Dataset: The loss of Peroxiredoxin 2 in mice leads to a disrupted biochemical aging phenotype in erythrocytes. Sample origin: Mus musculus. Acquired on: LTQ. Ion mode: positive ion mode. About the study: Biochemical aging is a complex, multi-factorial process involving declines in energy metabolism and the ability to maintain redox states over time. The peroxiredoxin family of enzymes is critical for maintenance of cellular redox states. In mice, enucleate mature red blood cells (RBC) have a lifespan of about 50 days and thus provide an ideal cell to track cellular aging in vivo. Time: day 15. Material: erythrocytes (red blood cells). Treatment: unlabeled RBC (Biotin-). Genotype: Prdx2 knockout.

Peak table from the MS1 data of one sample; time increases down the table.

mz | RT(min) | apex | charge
712.6 | 5.52 | 1.7e4 | -
438.4 | 5.52 | 1.2e4 | -
691.8 | 5.52 | 1.1e4 | -
484.3 | 5.53 | 6.6e4 | 1
344.5 | 5.53 | 6.4e4 | -
636.2 | 5.53 | 3.9e4 | -
462.2 | 5.53 | 3.2e4 | -
842.4 | 5.53 | 3.0e4 | -
818.7 | 5.53 | 2.8e4 | -
580.4 | 5.53 | 2.7e4 | -
628.3 | 5.53 | 2.3e4 | -
675.3 | 5.53 | 1.7e4 | -
709.4 | 5.53 | 1.5e4 | -
216.2 | 5.53 | 1.3e4 | -
327.3 | 5.54 | 4.0e4 | -
572.4 | 5.54 | 3.3e4 | -
823.6 | 5.54 | 2.6e4 | -
674.3 | 5.54 | 2.4e4 | -
688.4 | 5.54 | 2.3e4 | -
369.2 | 5.54 | 2.2e4 | -
644.3 | 5.54 | 2.2e4 | -
874.5 | 5.54 | 2.2e4 | -
590.4 | 5.54 | 2.0e4 | -
612.1 | 5.54 | 1.9e4 | -
296.2 | 5.54 | 1.8e4 | -
282.2 | 5.54 | 1.6e4 | -
667.3 | 5.54 | 1.6e4 | -
718.4 | 5.54 | 1.6e4 | -
695.5 | 5.54 | 1.5e4 | -
606.4 | 5.54 | 1.4e4 | -
348.5 | 5.54 | 1.2e4 | -
670.2 | 5.54 | 1.1e4 | -
766.5 | 5.54 | 6.5e4 | -
790.3 | 5.54 | 6.3e4 | 1
333.1 | 5.54 | 5.0e4 | -
337.2 | 5.54 | 4.9e4 | -
797.6 | 5.54 | 4.8e4 | 1
378.3 | 5.54 | 4.0e4 | -
796.5 | 5.54 | 3.9e4 | -
616.4 | 5.54 | 3.8e4 | -
